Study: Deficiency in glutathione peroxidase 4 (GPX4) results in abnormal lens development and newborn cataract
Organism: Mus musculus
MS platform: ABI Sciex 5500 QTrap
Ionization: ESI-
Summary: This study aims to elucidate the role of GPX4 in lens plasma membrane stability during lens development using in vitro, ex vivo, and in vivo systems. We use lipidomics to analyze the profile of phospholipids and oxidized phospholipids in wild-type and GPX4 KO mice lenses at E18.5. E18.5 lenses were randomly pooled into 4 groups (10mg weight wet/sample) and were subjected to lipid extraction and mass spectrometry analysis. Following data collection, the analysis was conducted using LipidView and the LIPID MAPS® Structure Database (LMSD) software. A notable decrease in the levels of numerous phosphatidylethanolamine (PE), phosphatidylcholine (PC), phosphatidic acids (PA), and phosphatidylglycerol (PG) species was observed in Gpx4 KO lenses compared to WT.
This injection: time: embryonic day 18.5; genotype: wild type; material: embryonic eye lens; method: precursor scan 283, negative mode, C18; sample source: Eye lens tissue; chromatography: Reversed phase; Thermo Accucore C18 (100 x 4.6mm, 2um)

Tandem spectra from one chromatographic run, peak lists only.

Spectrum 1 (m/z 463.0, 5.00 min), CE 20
[299.0 212] / [303.0 109] / [314.9 138] / [317.0 182] / [319.0 197] / [339.0 304] / [343.0 134] / [375.0 113] / [379.0 124] / [383.0 143] / [402.9 398] / [422.9 342] / [442.9 287] / [462.9 1000]

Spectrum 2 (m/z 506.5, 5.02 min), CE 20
[281.3 1000] / [281.8 65] / [303.0 62] / [305.1 56] / [307.0 89] / [335.0 132] / [341.0 62] / [343.0 121] / [366.9 94] / [380.9 53] / [382.9 67] / [466.9 156] / [486.9 156] / [506.9 506]

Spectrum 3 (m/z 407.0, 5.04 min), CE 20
[171.0 117] / [274.9 113] / [292.9 166] / [301.1 111] / [303.0 164] / [310.9 151] / [323.0 111] / [326.9 102] / [339.0 84] / [342.9 91] / [347.0 263] / [367.0 418] / [386.9 300] / [406.9 1000]

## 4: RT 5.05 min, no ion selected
[489.6 1000]

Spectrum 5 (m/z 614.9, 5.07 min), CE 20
[355.0 354] / [390.9 333] / [400.9 469] / [410.9 313] / [430.9 422] / [451.0 340] / [470.9 347] / [490.9 381] / [514.9 361] / [534.9 374] / [554.9 422] / [574.9 456] / [594.9 354] / [614.9 1000]

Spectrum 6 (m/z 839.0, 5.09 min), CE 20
[322.9 333] / [331.3 269] / [341.2 539] / [357.0 1000] / [439.0 461] / [501.0 269] / [501.3 308] / [554.9 436] / [630.8 269] / [655.0 308] / [762.9 359] / [778.9 282] / [798.8 641] / [838.8 282]

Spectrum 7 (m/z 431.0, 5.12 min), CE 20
[267.0 71] / [303.0 93] / [305.1 90] / [307.0 303] / [315.0 85] / [326.9 245] / [331.0 85] / [342.9 98] / [351.0 276] / [371.0 233] / [390.9 308] / [410.9 265] / [412.7 320] / [430.9 1000]

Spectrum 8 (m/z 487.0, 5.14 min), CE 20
[303.0 274] / [319.0 141] / [323.0 584] / [339.0 127] / [343.0 504] / [362.9 330] / [383.0 227] / [387.0 252] / [407.0 258] / [422.9 122] / [426.9 249] / [446.9 341] / [466.9 260] / [486.9 1000]

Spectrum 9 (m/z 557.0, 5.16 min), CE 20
[299.2 567] / [309.0 266] / [343.0 234] / [353.0 365] / [373.0 275] / [392.9 221] / [412.9 221] / [436.9 315] / [456.9 185] / [476.9 347] / [496.9 221] / [516.9 252] / [536.9 189] / [556.9 1000]

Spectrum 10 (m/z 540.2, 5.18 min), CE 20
[224.1 28] / [242.1 18] / [255.2 1000] / [281.6 13] / [367.2 11] / [480.2 424] / [539.9 15]

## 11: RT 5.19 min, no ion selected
[480.6 217] / [489.4 1000]

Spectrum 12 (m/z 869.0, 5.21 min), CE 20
[377.0 741] / [383.0 796] / [416.9 629] / [418.9 629] / [432.9 722] / [473.3 611] / [484.9 593] / [584.8 981] / [606.9 667] / [634.9 593] / [661.0 629] / [694.8 833] / [706.9 852] / [868.8 1000]

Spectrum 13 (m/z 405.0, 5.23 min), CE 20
[172.1 190] / [186.1 160] / [241.0 157] / [261.0 142] / [281.0 264] / [305.0 158] / [317.0 155] / [318.9 118] / [325.0 154] / [345.0 318] / [359.0 123] / [365.0 304] / [384.9 381] / [405.0 1000]

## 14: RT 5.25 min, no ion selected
[432.8 39] / [437.4 93] / [489.3 1000] / [573.4 93] / [662.4 47] / [704.8 31]

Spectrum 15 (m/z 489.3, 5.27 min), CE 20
[283.1 1000] / [300.9 15] / [303.0 18] / [317.0 16] / [327.0 18] / [345.0 23] / [353.0 16] / [380.9 16] / [388.9 31] / [409.0 24] / [428.9 39] / [448.9 21] / [468.9 15] / [489.1 99]

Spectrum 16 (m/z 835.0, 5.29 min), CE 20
[333.0 323] / [484.9 339] / [492.9 350] / [500.9 388] / [570.9 721] / [590.9 344] / [619.1 328] / [650.9 323] / [670.9 410] / [675.0 328] / [754.8 333] / [794.8 383] / [814.9 415] / [834.8 1000]

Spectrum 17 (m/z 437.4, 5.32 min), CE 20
[196.1 115] / [273.0 210] / [299.1 168] / [305.1 120] / [313.0 154] / [317.0 154] / [333.0 221] / [337.0 177] / [357.0 179] / [375.2 120] / [377.0 465] / [396.9 177] / [416.9 174] / [437.0 1000]

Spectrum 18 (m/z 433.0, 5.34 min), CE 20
[172.1 761] / [214.1 1000] / [249.2 125] / [269.0 150] / [313.0 192] / [329.0 258] / [333.1 136] / [352.9 197] / [364.9 133] / [372.9 314] / [393.0 381] / [412.9 339] / [414.8 186] / [432.9 775]

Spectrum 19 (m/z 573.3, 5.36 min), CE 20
[304.9 1000] / [313.0 309] / [341.0 441] / [359.0 265] / [361.0 294] / [361.9 265] / [386.9 294] / [388.9 603] / [400.9 265] / [467.0 323] / [492.9 279] / [512.9 441] / [532.9 441] / [552.9 823]

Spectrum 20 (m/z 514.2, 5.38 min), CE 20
[215.0 129] / [217.0 213] / [237.0 599] / [306.0 163] / [311.0 158] / [321.0 149] / [341.1 188] / [350.0 129] / [366.0 168] / [409.9 139] / [453.9 153] / [473.8 149] / [493.9 218] / [513.9 1000]

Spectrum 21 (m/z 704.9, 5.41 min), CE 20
[391.0 230] / [401.0 221] / [412.9 291] / [437.0 263] / [476.9 268] / [480.9 408] / [500.9 282] / [540.9 418] / [564.9 230] / [624.8 291] / [644.9 390] / [664.9 427] / [684.9 465] / [704.9 1000]

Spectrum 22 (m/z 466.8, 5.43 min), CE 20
[299.0 124] / [303.0 129] / [323.0 461] / [343.0 281] / [346.9 122] / [363.0 136] / [366.9 161] / [370.9 122] / [382.9 120] / [387.0 159] / [406.9 325] / [426.9 201] / [446.9 264] / [466.9 1000]

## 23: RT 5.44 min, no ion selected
[406.8 1000] / [455.2 357] / [488.8 500]

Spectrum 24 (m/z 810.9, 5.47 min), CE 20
[540.9 679] / [560.9 511] / [567.0 577] / [586.9 679] / [602.9 643] / [606.9 518] / [646.9 577] / [691.0 518] / [730.9 591] / [750.8 540] / [770.8 533] / [790.9 1000] / [810.8 993] / [810.9 555]

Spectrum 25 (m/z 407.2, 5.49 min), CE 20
[243.1 72] / [274.9 121] / [292.9 130] / [301.0 129] / [303.0 91] / [307.1 125] / [319.0 88] / [323.0 111] / [327.0 135] / [347.0 335] / [367.0 239] / [387.0 143] / [406.9 1000] / [407.5 85]

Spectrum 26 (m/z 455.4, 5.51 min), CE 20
[290.9 316] / [309.0 250] / [311.0 1000] / [323.9 204] / [329.0 329] / [331.0 711] / [333.0 191] / [349.0 316] / [355.0 789] / [374.9 441] / [387.2 197] / [394.9 698] / [414.9 684] / [434.9 835]

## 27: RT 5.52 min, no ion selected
[545.0 1000]

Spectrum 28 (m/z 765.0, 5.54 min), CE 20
[399.0 299] / [401.0 268] / [420.9 283] / [427.0 354] / [456.9 268] / [479.0 276] / [511.0 283] / [521.0 323] / [524.1 315] / [540.9 520] / [580.8 362] / [600.9 331] / [684.8 291] / [764.8 1000]

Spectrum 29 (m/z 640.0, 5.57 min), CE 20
[280.1 240] / [323.0 390] / [366.9 660] / [396.0 310] / [408.0 300] / [413.9 250] / [431.9 360] / [455.9 280] / [467.9 240] / [539.9 280] / [559.9 230] / [579.9 230] / [619.8 240] / [639.9 1000]

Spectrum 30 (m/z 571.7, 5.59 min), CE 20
[295.0 209] / [313.0 174] / [348.0 209] / [358.0 279] / [367.9 558] / [375.9 209] / [407.9 244] / [427.0 163] / [427.9 198] / [438.9 163] / [491.9 244] / [511.9 291] / [551.9 593] / [571.9 1000]

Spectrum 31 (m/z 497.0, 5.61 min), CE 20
[313.0 297] / [333.0 548] / [353.0 289] / [357.0 184] / [373.0 404] / [376.9 173] / [390.9 207] / [392.9 262] / [396.9 210] / [416.9 420] / [436.9 459] / [456.9 430] / [476.9 446] / [496.9 1000]

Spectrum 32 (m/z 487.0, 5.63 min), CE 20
[298.9 137] / [303.0 384] / [323.0 736] / [339.0 196] / [343.0 372] / [344.9 161] / [347.0 235] / [362.9 267] / [386.9 249] / [406.9 315] / [426.9 303] / [446.9 274] / [466.9 291] / [486.9 1000]

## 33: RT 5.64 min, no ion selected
[489.2 1000] / [507.4 353] / [528.6 353]

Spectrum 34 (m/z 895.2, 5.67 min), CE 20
[331.0 427] / [341.0 436] / [406.9 464] / [425.0 418] / [428.9 455] / [453.0 482] / [486.8 582] / [578.8 491] / [591.0 1000] / [670.9 536] / [754.9 418] / [834.8 418] / [874.8 391] / [894.8 482]

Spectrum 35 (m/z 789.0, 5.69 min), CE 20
[283.3 300] / [336.9 446] / [419.2 509] / [420.2 609] / [437.2 1000] / [438.2 691] / [470.9 427] / [531.9 364] / [538.9 391] / [565.0 382] / [604.8 509] / [702.4 418] / [748.9 446] / [788.9 673]

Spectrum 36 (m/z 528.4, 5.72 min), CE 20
[231.0 556] / [315.0 587] / [324.9 587] / [329.8 603] / [339.0 683] / [341.0 603] / [355.1 524] / [362.9 508] / [365.0 619] / [384.9 905] / [428.9 524] / [468.9 492] / [488.9 889] / [508.9 1000]

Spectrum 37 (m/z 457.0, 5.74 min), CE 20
[305.0 172] / [309.0 79] / [313.0 127] / [332.9 123] / [337.0 95] / [353.0 177] / [356.9 201] / [369.0 82] / [376.9 185] / [397.0 268] / [416.9 444] / [436.9 273] / [438.9 98] / [456.9 1000]

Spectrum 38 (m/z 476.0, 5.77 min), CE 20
[172.1 209] / [215.1 215] / [219.0 84] / [300.0 157] / [303.0 160] / [352.0 172] / [355.9 140] / [372.0 96] / [376.0 105] / [395.9 110] / [415.9 110] / [435.9 113] / [455.9 250] / [475.9 1000]

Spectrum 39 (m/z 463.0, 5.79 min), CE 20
[298.9 233] / [317.0 264] / [319.0 576] / [335.0 212] / [339.0 375] / [341.0 240] / [359.0 278] / [363.0 260] / [382.9 410] / [402.9 583] / [422.9 507] / [442.9 507] / [462.9 1000] / [463.2 854]

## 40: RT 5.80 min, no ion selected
[406.0 750] / [412.0 333] / [428.4 833] / [437.6 417] / [463.4 500] / [496.0 1000]

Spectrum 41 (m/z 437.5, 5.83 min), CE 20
[153.0 304] / [273.0 97] / [283.3 662] / [299.2 89] / [316.9 122] / [317.9 88] / [349.1 100] / [356.9 104] / [359.1 102] / [377.0 114] / [377.9 113] / [397.0 100] / [417.9 140] / [437.2 1000]

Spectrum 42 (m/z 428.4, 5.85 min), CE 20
[143.0 457] / [169.0 586] / [301.0 457] / [305.0 629] / [323.0 486] / [325.0 614] / [329.0 529] / [340.9 586] / [360.9 614] / [369.0 1000] / [388.9 657] / [408.9 971] / [410.1 457] / [428.2 686]

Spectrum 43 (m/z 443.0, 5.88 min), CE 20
[298.9 208] / [305.0 153] / [315.0 95] / [318.9 108] / [339.0 134] / [343.0 274] / [352.8 411] / [362.9 242] / [374.7 142] / [382.9 158] / [394.9 100] / [402.9 300] / [423.0 313] / [442.9 1000]

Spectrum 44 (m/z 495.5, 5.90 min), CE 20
[194.9 150] / [219.0 419] / [231.1 150] / [239.0 137] / [283.0 112] / [311.0 169] / [331.0 181] / [387.2 112] / [449.3 131] / [474.9 112] / [476.0 225] / [476.7 94] / [495.3 375] / [495.9 1000]

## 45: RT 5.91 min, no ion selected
[451.6 312] / [520.1 1000]

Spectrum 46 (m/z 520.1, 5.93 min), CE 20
[113.0 367] / [283.3 1000] / [315.9 289] / [344.0 328] / [347.0 328] / [354.0 336] / [355.9 680] / [416.0 359] / [439.9 242] / [480.0 445] / [500.0 570] / [501.8 281] / [519.9 984] / [520.2 508]

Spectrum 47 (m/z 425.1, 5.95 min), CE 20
[229.0 92] / [233.0 126] / [301.0 96] / [308.9 98] / [321.0 124] / [324.9 109] / [339.1 115] / [345.0 326] / [352.8 175] / [364.9 495] / [384.9 358] / [404.9 450] / [406.9 132] / [424.9 1000]

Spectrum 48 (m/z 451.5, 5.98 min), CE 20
[307.0 197] / [308.0 311] / [323.0 174] / [328.0 158] / [351.9 158] / [368.0 132] / [372.0 189] / [387.3 267] / [391.9 326] / [405.2 730] / [411.9 383] / [431.9 218] / [451.2 220] / [451.9 1000]

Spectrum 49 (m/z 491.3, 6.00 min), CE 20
[196.1 380] / [306.9 350] / [327.0 490] / [331.0 330] / [347.0 500] / [365.0 440] / [366.9 750] / [370.9 320] / [390.9 840] / [430.9 430] / [451.0 390] / [470.9 1000] / [491.3 850] / [491.7 730]

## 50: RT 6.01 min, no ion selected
[421.2 231] / [455.0 769] / [474.0 308] / [480.0 1000] / [489.0 308] / [701.5 103]

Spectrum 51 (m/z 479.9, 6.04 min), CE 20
[283.2 1000] / [283.8 49] / [306.3 37] / [307.0 50] / [328.0 39] / [336.0 43] / [372.0 29] / [379.9 39] / [399.9 64] / [419.9 57] / [439.9 78] / [459.9 58] / [479.9 162] / [480.2 81]

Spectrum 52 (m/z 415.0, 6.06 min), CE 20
[251.0 85] / [273.1 83] / [307.0 113] / [311.0 148] / [315.0 96] / [327.0 70] / [329.1 102] / [331.0 160] / [335.0 274] / [354.9 279] / [374.9 323] / [394.9 306] / [396.9 73] / [414.9 1000]

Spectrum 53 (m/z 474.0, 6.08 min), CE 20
[175.0 19] / [187.0 16] / [195.0 23] / [213.0 16] / [217.0 33] / [269.9 19] / [301.0 197] / [328.0 18] / [349.9 42] / [353.9 26] / [414.0 30] / [453.9 122] / [473.9 48] / [474.2 1000]

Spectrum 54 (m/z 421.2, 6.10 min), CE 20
[257.0 133] / [283.3 193] / [317.0 351] / [319.0 122] / [320.9 116] / [323.0 118] / [336.9 131] / [341.0 371] / [352.9 278] / [360.9 349] / [380.9 358] / [400.9 682] / [402.9 173] / [420.9 1000]

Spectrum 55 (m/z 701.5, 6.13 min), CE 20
[281.2 583] / [303.1 500] / [316.8 375] / [334.9 667] / [339.0 500] / [357.1 750] / [387.9 333] / [403.0 333] / [405.0 917] / [419.1 333] / [463.0 875] / [621.1 625] / [641.0 625] / [655.2 1000]

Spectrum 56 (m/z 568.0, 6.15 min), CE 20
[283.3 1000] / [284.0 75] / [331.0 88] / [338.9 68] / [403.9 104] / [407.9 98] / [423.9 98] / [428.0 66] / [507.9 127] / [527.9 102] / [547.9 179] / [567.6 70] / [567.9 315] / [568.3 127]

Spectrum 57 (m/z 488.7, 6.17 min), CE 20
[301.0 129] / [305.0 194] / [315.0 176] / [317.0 129] / [319.0 115] / [321.0 110] / [340.9 134] / [343.0 141] / [388.9 171] / [408.9 258] / [428.9 283] / [448.9 237] / [468.9 351] / [488.9 1000]

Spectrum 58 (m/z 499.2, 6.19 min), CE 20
[307.0 207] / [315.0 204] / [329.0 207] / [335.0 354] / [352.9 210] / [354.9 433] / [374.9 363] / [378.9 184] / [398.9 374] / [418.9 238] / [438.9 323] / [458.9 178] / [478.9 272] / [498.9 1000]

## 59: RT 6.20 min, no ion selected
[420.7 1000] / [436.8 286] / [446.8 286] / [459.6 357] / [472.4 393] / [480.4 393] / [508.6 357] / [519.0 500]

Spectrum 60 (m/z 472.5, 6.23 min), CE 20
[283.2 1000] / [305.0 192] / [309.0 214] / [326.9 177] / [329.0 765] / [349.0 510] / [353.0 192] / [369.0 230] / [373.0 284] / [392.9 290] / [408.9 242] / [412.9 479] / [432.9 485] / [452.9 447]

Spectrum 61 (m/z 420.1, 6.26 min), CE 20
[113.1 110] / [172.2 211] / [173.1 250] / [201.1 211] / [236.1 130] / [292.0 133] / [312.1 117] / [316.0 136] / [320.1 114] / [340.0 166] / [359.9 360] / [379.9 286] / [400.0 347] / [419.9 1000]

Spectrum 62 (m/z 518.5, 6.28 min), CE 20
[307.0 186] / [315.0 238] / [335.0 488] / [355.0 482] / [374.9 366] / [379.0 160] / [394.9 313] / [418.9 201] / [434.8 155] / [438.9 171] / [458.9 245] / [478.9 284] / [498.9 339] / [518.9 1000]

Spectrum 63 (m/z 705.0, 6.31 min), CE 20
[357.0 395] / [420.9 242] / [424.9 228] / [433.0 345] / [480.9 231] / [500.9 324] / [520.9 253] / [540.9 416] / [564.9 295] / [624.8 313] / [644.8 324] / [664.9 295] / [684.9 459] / [704.9 1000]

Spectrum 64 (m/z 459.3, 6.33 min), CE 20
[315.0 189] / [323.0 103] / [331.0 148] / [334.9 128] / [339.0 128] / [351.0 123] / [355.0 255] / [358.9 275] / [378.9 385] / [398.9 294] / [418.9 341] / [438.9 323] / [440.9 122] / [458.9 1000]

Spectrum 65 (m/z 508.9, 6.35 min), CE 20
[283.2 299] / [284.2 236] / [301.0 186] / [316.9 157] / [341.0 211] / [345.0 286] / [365.1 440] / [369.0 138] / [408.9 314] / [428.9 182] / [448.9 271] / [468.9 305] / [488.9 336] / [508.9 1000]

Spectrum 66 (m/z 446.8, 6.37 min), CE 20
[303.0 302] / [319.0 153] / [323.0 275] / [327.0 124] / [341.0 114] / [342.9 175] / [346.9 257] / [359.0 129] / [360.9 109] / [367.0 264] / [387.0 227] / [406.9 362] / [426.9 333] / [446.9 1000]

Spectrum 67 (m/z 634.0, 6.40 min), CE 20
[317.0 224] / [335.9 224] / [372.9 252] / [375.0 243] / [389.9 617] / [428.0 271] / [467.9 299] / [469.9 224] / [485.8 262] / [489.9 243] / [509.9 327] / [554.0 448] / [593.9 280] / [633.9 1000]

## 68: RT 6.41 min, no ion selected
[480.4 1000] / [508.2 35] / [568.7 42]

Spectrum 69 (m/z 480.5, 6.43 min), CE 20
[196.1 33] / [283.2 1000] / [338.9 13] / [356.9 16] / [376.8 11] / [400.9 13] / [412.8 12] / [440.9 10] / [460.9 11] / [480.2 106]

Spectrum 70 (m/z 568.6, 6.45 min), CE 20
[283.2 1000] / [283.8 23] / [337.0 29] / [365.0 19] / [381.0 20] / [384.9 46] / [404.9 40] / [424.9 18] / [444.9 24] / [469.0 35] / [489.0 31] / [508.2 391] / [529.0 24] / [568.9 73]

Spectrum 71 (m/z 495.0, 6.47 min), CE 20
[303.0 201] / [311.0 186] / [331.0 343] / [341.0 412] / [350.9 613] / [371.0 294] / [374.9 299] / [390.9 167] / [394.9 196] / [414.9 735] / [434.9 534] / [454.9 549] / [474.9 603] / [494.9 1000]

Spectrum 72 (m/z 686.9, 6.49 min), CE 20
[387.0 359] / [422.9 281] / [438.9 281] / [442.9 359] / [482.9 364] / [500.9 320] / [502.9 447] / [522.9 248] / [539.0 233] / [586.9 485] / [606.9 408] / [622.9 296] / [666.9 345] / [686.9 1000]

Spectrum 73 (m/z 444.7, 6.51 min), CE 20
[255.0 100] / [261.0 112] / [301.0 184] / [315.0 100] / [319.1 147] / [321.0 287] / [338.9 125] / [341.0 233] / [364.9 234] / [376.9 135] / [384.9 454] / [404.9 338] / [424.9 428] / [444.9 1000]

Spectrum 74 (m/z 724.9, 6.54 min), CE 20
[408.9 345] / [440.9 414] / [498.9 336] / [500.9 414] / [540.9 431] / [560.9 521] / [600.9 362] / [604.9 384] / [624.9 336] / [644.8 543] / [664.9 384] / [684.9 341] / [704.9 660] / [724.9 1000]

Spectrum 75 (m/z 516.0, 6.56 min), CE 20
[324.0 185] / [328.0 123] / [332.0 214] / [352.1 225] / [387.9 145] / [392.0 152] / [395.9 138] / [408.0 170] / [411.9 141] / [455.9 149] / [476.0 464] / [495.9 348] / [497.9 138] / [515.9 1000]

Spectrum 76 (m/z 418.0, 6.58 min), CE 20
[181.0 789] / [245.0 53] / [310.0 59] / [314.0 82] / [315.9 84] / [321.8 64] / [330.0 66] / [353.9 70] / [357.9 119] / [361.2 164] / [378.0 61] / [397.9 96] / [399.7 49] / [418.1 1000]

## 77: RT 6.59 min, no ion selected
[480.3 323] / [508.1 177] / [568.4 1000] / [604.5 353] / [812.8 235]

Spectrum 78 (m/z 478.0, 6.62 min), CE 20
[155.0 163] / [156.0 255] / [172.1 209] / [220.9 156] / [281.2 163] / [330.0 156] / [358.1 167] / [377.9 206] / [390.1 192] / [413.7 188] / [417.9 248] / [441.7 234] / [457.9 223] / [477.9 1000]

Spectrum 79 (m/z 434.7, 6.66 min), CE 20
[139.0 307] / [291.0 146] / [307.0 153] / [311.0 229] / [312.3 856] / [329.0 109] / [331.0 239] / [335.0 212] / [355.0 266] / [367.0 124] / [375.0 316] / [395.0 258] / [415.0 352] / [434.9 1000]

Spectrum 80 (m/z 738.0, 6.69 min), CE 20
[312.3 431] / [343.0 374] / [374.0 471] / [467.9 447] / [473.9 1000] / [489.9 488] / [503.9 398] / [510.0 610] / [553.9 715] / [573.9 390] / [678.0 374] / [697.9 561] / [717.9 610] / [737.9 943]

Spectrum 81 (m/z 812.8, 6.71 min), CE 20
[305.2 322] / [412.9 294] / [422.9 287] / [484.9 287] / [500.9 343] / [505.0 238] / [525.0 266] / [586.9 294] / [628.9 343] / [728.9 308] / [752.8 420] / [772.9 406] / [792.9 329] / [812.9 1000]

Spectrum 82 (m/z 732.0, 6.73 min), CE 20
[323.3 122] / [388.9 108] / [407.1 78] / [420.0 93] / [442.0 90] / [463.9 90] / [507.9 93] / [537.2 220] / [568.1 122] / [631.9 95] / [671.9 76] / [691.9 76] / [731.9 147] / [732.2 1000]

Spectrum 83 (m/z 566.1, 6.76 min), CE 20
[302.0 288] / [342.0 340] / [349.9 288] / [353.0 288] / [362.0 356] / [385.9 335] / [421.9 398] / [441.9 340] / [486.0 298] / [506.0 372] / [525.9 523] / [545.9 387] / [565.9 1000] / [566.3 356]

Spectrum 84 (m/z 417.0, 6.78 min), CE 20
[229.0 68] / [269.0 68] / [309.0 83] / [313.0 78] / [315.1 83] / [317.0 149] / [333.0 129] / [336.9 221] / [352.9 147] / [357.0 287] / [376.9 342] / [396.9 284] / [398.9 69] / [416.9 1000]

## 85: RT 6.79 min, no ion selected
[456.3 1000] / [480.7 571] / [567.6 714] / [664.0 286] / [837.2 714]

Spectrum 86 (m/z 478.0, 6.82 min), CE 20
[193.0 105] / [221.0 98] / [314.1 110] / [334.0 158] / [354.0 93] / [357.9 90] / [377.9 98] / [397.9 225] / [417.9 257] / [437.9 248] / [441.7 99] / [457.9 205] / [459.8 230] / [478.0 1000]

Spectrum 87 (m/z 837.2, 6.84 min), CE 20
[315.0 298] / [370.9 322] / [420.2 333] / [438.1 381] / [464.9 322] / [571.0 322] / [572.9 322] / [590.9 405] / [672.9 345] / [736.8 452] / [750.4 333] / [777.0 357] / [816.8 1000] / [836.8 536]

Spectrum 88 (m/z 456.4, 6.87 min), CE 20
[172.2 276] / [283.1 276] / [284.9 254] / [303.0 411] / [329.0 523] / [333.0 366] / [348.9 269] / [353.0 373] / [356.9 314] / [392.9 373] / [397.0 903] / [416.9 1000] / [436.9 828] / [456.1 866]

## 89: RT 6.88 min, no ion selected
[477.4 1000] / [788.7 70]

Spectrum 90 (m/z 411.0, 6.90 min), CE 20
[131.0 48] / [267.0 52] / [303.0 88] / [305.0 81] / [307.0 156] / [311.0 74] / [323.0 57] / [327.0 49] / [331.0 265] / [351.0 226] / [370.9 214] / [390.9 412] / [392.9 62] / [410.9 1000]

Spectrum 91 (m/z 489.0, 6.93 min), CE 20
[299.0 98] / [305.1 151] / [325.0 184] / [341.0 121] / [345.0 175] / [349.0 149] / [365.0 138] / [384.9 95] / [388.9 175] / [408.9 181] / [428.9 286] / [448.9 222] / [468.9 312] / [488.9 1000]
